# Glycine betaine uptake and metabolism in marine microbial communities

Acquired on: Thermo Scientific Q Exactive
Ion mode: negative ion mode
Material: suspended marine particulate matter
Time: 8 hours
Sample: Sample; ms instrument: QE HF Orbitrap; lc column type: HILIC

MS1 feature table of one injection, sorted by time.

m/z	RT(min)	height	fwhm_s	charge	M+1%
186.0781	2.84	1.3e5	7	-	-
107.0240	2.86	2.1e5	9	-	-
189.0776	2.86	1.2e5	7	-	-
91.0290	2.87	5.1e5	8	-	-
72.0079	2.87	1.4e5	9	-	-
118.0400	2.89	3.6e5	7	-	-
159.0665	2.89	1.8e5	7	-	-
173.0821	2.89	1.4e5	6	-	-
117.0183	2.89	1.2e5	48	-	-
61.0058	2.90	1.3e5	9	-	-
143.9147	2.92	2.0e5	27	-	-
87.0076	2.95	1.1e5	32	-	-
105.9348	2.96	2.6e5	24	-	-
61.0101	2.96	1.3e5	8	-	-
123.9010	2.98	2.5e5	27	-	-
560.8767	2.98	1.6e5	16	-	-
114.0185	2.98	1.3e5	12	-	-
146.9651	2.99	1.7e5	44	-	-
60.9735	2.99	1.4e5	19	-	-
129.0548	2.99	1.3e5	13	-	-
116.9334	3.01	5.0e5	57	-	-
222.9149	3.03	1.0e5	6	-	-
107.0240	3.04	2.1e5	7	-	-
228.0452	3.06	2.2e5	22	-	-
162.9593	3.09	4.7e5	115	-	-
82.0398	3.10	6.0e5	5	-	-
133.0510	3.10	3.2e5	7	-	-
173.0823	3.10	2.5e5	6	-	-
84.0079	3.12	2.6e5	38	-	-
115.0390	3.12	1.4e5	55	-	-
194.9054	3.17	1.8e5	73	-	-
63.9995	3.18	1.5e5	7	-	-
61.0046	3.20	2.4e5	25	-	-
184.9373	3.20	1.1e5	7	-	-
163.0617	3.21	5.9e5	6	-	-
105.0447	3.21	5.9e5	4	-	-
120.0556	3.21	5.8e5	5	-	-
111.0553	3.21	5.8e5	8	-	-
134.0350	3.21	5.7e5	7	-	-
121.0508	3.21	5.7e5	6	-	-
136.0506	3.21	5.7e5	5	-	-
171.0667	3.21	5.6e5	5	-	-
150.0664	3.21	5.3e5	6	-	-
81.0446	3.21	5.2e5	4	-	-
68.0130	3.21	5.0e5	4	-	-
123.0553	3.21	5.0e5	5	-	-
124.0506	3.21	4.5e5	6	-	-
95.0240	3.21	4.4e5	5	-	-
110.0348	3.21	3.5e5	6	-	-
99.0188	3.21	2.3e5	8	-	-
125.0346	3.21	2.1e5	10	-	-
112.9981	3.23	1.6e5	19	-	-
214.0801	3.24	1.8e5	26	-	-
61.0270	3.26	2.9e5	37	-	-
159.1019	3.26	1.2e5	20	-	-
239.1399	3.29	1.5e5	19	-	-
141.0006	3.31	1.2e5	8	-	-
112.9845	3.32	1.7e5	26	-	-
73.0283	3.34	4.3e5	29	-	-
121.0285	3.34	4.1e5	55	-	-
167.0012	3.34	2.0e5	25	-	-
154.0865	3.34	1.4e5	21	-	-
283.6373	3.34	8.9e4	8	-	-
210.0591	3.35	2.3e5	32	-	-
109.9409	3.35	1.3e5	12	-	-
118.0400	3.37	2.0e5	15	-	-
61.0269	3.39	2.7e5	8	-	-
184.0068	3.39	1.5e5	49	-	-
196.9100	3.40	2.3e5	20	-	-
92.0494	3.40	1.3e5	17	-	-
228.0406	3.42	2.0e5	20	-	-
121.0508	3.43	3.3e5	7	-	-
65.0134	3.43	2.3e5	6	-	-
150.0664	3.43	1.7e5	16	-	-
125.0346	3.43	1.4e5	15	-	-
96.0080	3.43	1.1e5	14	-	-
61.0046	3.45	3.4e5	11	-	-
138.0187	3.46	2.6e5	26	-	-
143.9147	3.50	1.2e5	20	-	-
125.8989	3.51	1.1e5	7	-	-
99.0188	3.51	1.1e5	8	-	-
268.9247	3.51	8.2e4	10	-	-
193.0501	3.53	1.6e5	47	-	-
143.0703	3.53	1.2e5	11	-	-
61.0270	3.54	3.5e5	30	-	-
129.0911	3.56	1.4e5	31	-	-
146.0238	3.56	1.3e5	5	-	-
159.1019	3.56	1.3e5	10	-	-
141.0004	3.56	1.2e5	13	-	-
88.0025	3.56	9.8e4	9	-	-
228.0359	3.57	2.1e5	28	-	-
100.0392	3.57	1.0e5	9	-	-
163.0617	3.59	2.5e5	7	-	-
129.0549	3.59	1.7e5	23	-	-
87.0076	3.59	1.3e5	9	-	-
191.0346	3.59	1.0e5	8	-	-
145.0510	3.61	5.9e5	4	-	-
82.0398	3.61	4.6e5	4	-	-
92.0242	3.61	3.9e5	4	-	-
68.0130	3.61	3.3e5	5	-	-
148.0507	3.61	2.3e5	8	-	-
111.0553	3.61	2.1e5	15	-	-
61.0033	3.62	4.0e5	22	-	-
284.2680	3.62	2.6e5	47	-	-
228.9317	3.64	5.3e5	116	-	-
256.2364	3.67	2.5e5	49	-	-
61.9983	3.67	2.4e5	25	-	-
171.1020	3.67	1.3e5	43	-	-
60.9666	3.70	2.9e5	13	-	-
239.1400	3.70	1.5e5	21	-	-
141.0004	3.72	1.1e5	7	-	-
168.9986	3.73	4.1e5	20	-	-
117.0183	3.73	1.7e5	44	-	-
60.9747	3.75	1.5e5	8	-	-
121.0509	3.78	2.7e5	6	-	-
157.0511	3.78	1.8e5	7	-	-
154.0866	3.78	1.1e5	10	-	-
159.0666	3.78	1.1e5	9	-	-
137.9395	3.79	3.8e5	5	-	-
145.0510	3.79	3.6e5	8	-	-
92.0242	3.79	2.4e5	6	-	-
114.0185	3.79	1.9e5	7	-	-
105.0447	3.79	1.8e5	13	-	-
228.0315	3.84	2.0e5	15	-	-
159.1019	3.84	1.7e5	7	-	-
166.9567	3.86	1.1e5	28	-	-
146.9651	3.87	1.5e5	22	-	-
150.9880	3.90	1.6e5	20	-	-
80.9156	3.90	1.2e5	14	-	-
143.0705	3.90	1.2e5	8	-	-
146.0238	3.90	1.0e5	11	-	-
61.0271	3.93	1.8e5	7	-	-
228.0329	3.95	1.7e5	10	-	-
87.0076	3.97	1.0e5	17	-	-
145.0510	3.98	5.1e5	5	-	-
205.1594	3.98	3.2e5	267	-	-
81.0446	3.98	2.9e5	26	-	-
123.0553	3.98	2.5e5	16	-	-
150.0664	3.98	2.3e5	6	-	-
164.0345	3.98	1.5e5	73	-	-
84.9500	4.03	3.9e5	16	-	-
92.0494	4.03	1.4e5	15	-	-
143.9146	4.03	9.6e4	7	-	-
200.0019	4.06	2.6e5	23	-	-
214.0803	4.06	2.2e5	32	-	-
60.9745	4.06	1.8e5	9	-	-
184.0067	4.06	1.4e5	6	-	-
145.0510	4.07	4.3e5	10	-	-
110.0348	4.07	2.0e5	14	-	-
186.0781	4.07	1.8e5	6	-	-
111.0553	4.07	1.7e5	19	-	-
124.0506	4.07	1.2e5	15	-	-
187.0615	4.07	9.0e4	6	-	-
228.0279	4.09	2.0e5	28	-	-
228.0698	4.09	1.1e5	7	-	-
121.0509	4.11	3.7e5	7	-	-
120.0557	4.11	3.5e5	8	-	-
171.0666	4.11	3.4e5	8	-	-
105.0447	4.11	3.4e5	10	-	-
130.0400	4.11	3.1e5	6	-	-
118.0400	4.11	2.4e5	6	-	-
157.0510	4.11	2.3e5	4	-	-
134.0350	4.11	1.9e5	8	-	-
189.0773	4.11	1.3e5	4	-	-
201.0770	4.11	1.1e5	7	-	-
122.0349	4.12	8.9e4	7	-	-
68.0130	4.14	3.0e5	24	-	-
136.0506	4.14	2.1e5	14	-	-
147.0667	4.14	1.9e5	6	-	-
95.0240	4.14	1.9e5	16	-	-
148.0508	4.14	1.8e5	12	-	-
65.9972	4.14	1.7e5	11	-	-
144.0559	4.14	1.4e5	7	-	-
162.0664	4.14	1.3e5	7	-	-
560.8758	4.14	9.9e4	8	-	-
87.0439	4.15	5.4e5	42	-	-
227.2015	4.15	1.8e5	9	-	-
129.0911	4.15	1.4e5	40	-	-
89.0232	4.15	1.0e5	23	-	-
186.0064	4.17	5.5e5	20	-	-
117.9276	4.17	3.5e5	43	-	-
65.0133	4.17	3.3e5	12	-	-
249.9703	4.17	2.4e5	60	-	-
138.0380	4.18	1.7e5	31	-	-
61.0367	4.18	1.4e5	7	-	-
336.3275	4.20	1.2e5	31	-	-
85.0283	4.21	3.3e5	51	-	-
129.0547	4.21	1.6e5	25	-	-
117.0183	4.21	1.2e5	17	-	-
137.9396	4.23	3.9e5	58	-	-
112.9845	4.23	1.7e5	109	-	-
100.0393	4.23	1.1e5	12	-	-
157.0862	4.26	9.8e4	5	-	-
61.0042	4.32	2.3e5	10	-	-
134.8937	4.32	8.4e4	8	-	-
76.9688	4.34	1.4e5	21	-	-
146.0238	4.35	1.4e5	7	-	-
107.0240	4.37	1.5e5	24	-	-
198.0781	4.37	9.3e4	7	-	-
107.0433	4.38	2.3e5	14	-	-
163.0617	4.38	2.3e5	15	-	-
157.0510	4.38	2.0e5	7	-	-
166.9567	4.38	1.8e5	13	-	-
186.0780	4.38	1.4e5	8	-	-
159.0666	4.38	1.3e5	8	-	-
121.0397	4.38	9.3e4	7	-	-
186.1130	4.40	6.0e5	41	-	-
184.0068	4.40	1.5e5	14	-	-
60.9802	4.43	3.8e5	23	-	-
92.0494	4.43	9.9e4	12	-	-
68.0130	4.45	2.1e5	5	-	-
136.0506	4.45	1.8e5	17	-	-
111.0553	4.45	1.7e5	7	-	-
87.0076	4.45	1.7e5	45	-	-
110.0348	4.45	1.3e5	9	-	-
141.0006	4.46	1.1e5	7	-	-
96.0080	4.46	1.0e5	5	-	-
194.9054	4.48	1.6e5	31	-	-
99.0188	4.49	7.8e4	6	-	-
145.0861	4.51	1.2e5	7	-	-
138.0187	4.52	2.2e5	41	-	-
400.8684	4.52	1.8e5	110	-	-
166.9567	4.52	1.4e5	6	-	-
99.9247	4.54	1.3e5	9	-	-
126.9040	4.56	6.3e5	11	-	-
61.0093	4.56	1.5e5	17	-	-
60.9741	4.57	1.3e5	8	-	-
228.0204	4.59	1.9e5	6	-	-
154.0866	4.59	1.4e5	34	-	-
117.0184	4.60	8.1e4	8	-	-
132.0558	4.62	6.0e5	5	-	-
157.0511	4.62	1.8e5	13	-	-
103.0390	4.65	2.1e5	34	-	-
228.0241	4.65	2.1e5	35	-	-
560.8764	4.65	1.1e5	11	-	-
61.0169	4.68	4.8e5	11	-	-
60.9674	4.68	3.1e5	7	-	-
60.9571	4.68	2.3e5	8	-	-
207.9449	4.68	1.2e5	8	-	-
336.3278	4.70	1.1e5	12	-	-
225.9266	4.73	1.2e5	7	-	-
292.9230	4.73	1.2e5	8	-	-
248.8937	4.74	2.3e5	12	-	-
62.9842	4.74	2.2e5	11	-	-
231.9435	4.74	2.0e5	14	-	-
252.9303	4.74	1.5e5	24	-	-
163.0616	4.76	1.8e5	7	-	-
81.0446	4.76	1.6e5	6	-	-
138.0663	4.76	1.0e5	7	-	-
145.0861	4.77	9.3e4	9	-	-
63.9913	4.79	3.3e5	19	-	-
401.8993	4.79	1.3e5	8	-	-
161.9128	4.81	3.3e5	15	-	-
145.0510	4.81	3.3e5	7	-	-
82.0286	4.81	2.5e5	16	-	-
123.0554	4.81	2.2e5	8	-	-
60.9784	4.81	2.2e5	39	-	-
148.0508	4.81	1.4e5	8	-	-
105.9348	4.81	9.3e4	13	-	-
115.9197	4.81	8.3e4	10	-	-
91.0290	4.82	4.2e5	10	-	-
316.9217	4.82	1.4e5	14	-	-
100.0393	4.82	1.2e5	16	-	-
207.9447	4.90	1.5e5	17	-	-
117.0183	4.92	1.6e5	18	-	-
228.0196	4.95	2.2e5	37	-	-
92.0494	4.95	1.5e5	31	-	-
93.0002	4.96	3.1e5	21	-	-
115.0390	4.98	3.3e5	36	-	-
171.0669	5.01	6.3e5	9	-	-
157.0512	5.01	5.3e5	8	-	-
198.0781	5.01	3.5e5	6	-	-
202.0729	5.01	2.0e5	6	-	-
114.9352	5.03	6.0e5	8	-	-
60.9672	5.03	3.2e5	18	-	-
129.0547	5.03	1.6e5	17	-	-
313.9100	5.06	9.3e4	9	-	-
123.0554	5.07	6.3e5	6	-	-
133.0510	5.07	6.3e5	9	-	-
148.0508	5.07	6.1e5	9	-	-
186.0780	5.07	6.0e5	9	-	-
163.0617	5.07	6.0e5	7	-	-
120.0557	5.07	5.9e5	8	-	-
105.0447	5.07	5.8e5	8	-	-
134.0350	5.07	5.6e5	8	-	-
111.0553	5.07	5.5e5	5	-	-
82.0286	5.07	5.3e5	5	-	-
147.0667	5.07	5.2e5	6	-	-
81.0446	5.07	4.7e5	4	-	-
118.0400	5.07	4.5e5	8	-	-
86.0236	5.07	4.4e5	4	-	-
99.0189	5.07	3.7e5	3	-	-
149.0459	5.07	1.6e5	8	-	-
129.0911	5.07	1.3e5	78	-	-
96.0080	5.07	1.2e5	9	-	-
194.0755	5.07	8.3e4	12	-	-
60.9565	5.10	3.2e5	37	-	-
239.1399	5.12	1.1e5	7	-	-
90.9702	5.14	1.7e5	107	-	-
60.9787	5.17	1.7e5	8	-	-
112.9981	5.18	1.3e5	8	-	-
157.0511	5.21	2.5e5	6	-	-
61.9984	5.21	2.5e5	17	-	-
107.0433	5.21	2.4e5	8	-	-
261.0964	5.24	3.1e5	28	-	-
61.0270	5.28	3.2e5	40	-	-
311.1690	5.28	7.9e4	7	-	-
114.0185	5.29	1.6e5	11	-	-
61.0169	5.31	3.6e5	13	-	-
60.9749	5.31	1.8e5	8	-	-
99.9247	5.31	9.6e4	15	-	-
94.0286	5.35	3.8e5	17	-	-
154.0865	5.35	1.4e5	11	-	-
188.9388	5.37	3.7e5	55	-	-
334.8966	5.38	1.9e5	42	-	-
227.2015	5.40	1.3e5	26	-	-
80.9156	5.43	1.4e5	18	-	-
180.0896	5.44	2.3e5	19	-	-
228.0096	5.44	2.3e5	84	-	-
148.0508	5.44	1.9e5	5	-	-
105.9348	5.44	1.3e5	29	-	-
145.0510	5.46	5.7e5	5	-	-
132.0557	5.46	5.4e5	5	-	-
82.0399	5.46	4.1e5	4	-	-
121.0508	5.46	2.9e5	6	-	-
163.0616	5.46	2.5e5	6	-	-
171.0668	5.46	2.4e5	4	-	-
147.0667	5.46	2.3e5	5	-	-
157.0511	5.46	2.2e5	5	-	-
124.0506	5.46	1.3e5	5	-	-
61.0045	5.47	2.0e5	9	-	-
180.0933	5.49	3.8e5	35	-	-
73.0283	5.50	4.3e5	43	-	-
166.9567	5.50	1.5e5	34	-	-
194.9053	5.50	1.4e5	13	-	-
123.9011	5.52	2.1e5	10	-	-
99.9247	5.52	1.1e5	9	-	-
60.9668	5.54	2.7e5	35	-	-
235.9664	5.54	1.0e5	13	-	-
311.1691	5.54	8.1e4	6	-	-
112.9981	5.57	1.2e5	16	-	-
146.0238	5.57	9.4e4	18	-	-
228.9317	5.58	5.6e5	48	-	-
294.9038	5.60	3.6e5	26	-	-
141.0005	5.60	9.2e4	11	-	-
228.0699	5.61	8.6e4	13	-	-
92.0242	5.64	4.7e5	14	-	-
82.0287	5.64	4.1e5	9	-	-
186.0779	5.64	3.0e5	15	-	-
81.0446	5.64	2.5e5	21	-	-
162.0665	5.64	2.1e5	8	-	-
97.0396	5.64	1.7e5	14	-	-
96.0556	5.64	1.5e5	14	-	-
60.9749	5.64	1.4e5	6	-	-
105.9348	5.64	1.3e5	9	-	-
146.9651	5.64	1.1e5	5	-	-
162.9593	5.66	4.2e5	62	-	-
400.8683	5.66	1.3e5	39	-	-
163.0617	5.67	4.2e5	6	-	-
121.0509	5.67	3.6e5	11	-	-
136.0506	5.67	3.6e5	9	-	-
133.0510	5.67	3.4e5	8	-	-
124.0506	5.67	3.0e5	7	-	-
111.0553	5.67	2.7e5	17	-	-
147.0667	5.67	2.6e5	7	-	-
138.0663	5.67	2.5e5	14	-	-
130.0400	5.67	2.4e5	16	-	-
107.0239	5.67	2.3e5	18	-	-
157.0510	5.67	2.3e5	7	-	-
122.0349	5.67	2.0e5	7	-	-
175.0618	5.67	1.8e5	9	-	-
95.0239	5.67	1.5e5	15	-	-
173.0823	5.67	1.4e5	25	-	-
189.0775	5.67	1.2e5	12	-	-
159.0668	5.69	3.3e5	7	-	-
61.0270	5.69	3.1e5	29	-	-
150.0664	5.69	2.8e5	16	-	-
110.0348	5.69	2.6e5	14	-	-
131.0353	5.69	2.5e5	17	-	-
171.0667	5.69	2.4e5	16	-	-
129.0547	5.69	1.1e5	22	-	-
138.0187	5.72	1.5e5	34	-	-
118.0400	5.74	2.3e5	20	-	-
103.9978	5.74	2.1e5	81	-	-
100.0393	5.74	1.3e5	21	-	-
281.2486	5.74	1.2e5	7	-	-
61.0024	5.75	4.2e5	12	-	-
172.0067	5.75	3.6e5	16	-	-
63.9995	5.75	1.6e5	6	-	-
239.1399	5.75	1.4e5	21	-	-
178.0805	5.77	2.0e5	30	-	-
91.0389	5.80	2.0e5	14	-	-
227.2015	5.80	1.5e5	58	-	-
68.0130	5.81	3.5e5	18	-	-
157.0511	5.81	2.6e5	5	-	-
149.0460	5.81	1.2e5	11	-	-
112.9981	5.87	1.2e5	12	-	-
61.0044	5.89	3.3e5	17	-	-
135.0654	5.89	1.5e5	21	-	-
243.0623	5.90	1.0e5	7	-	-
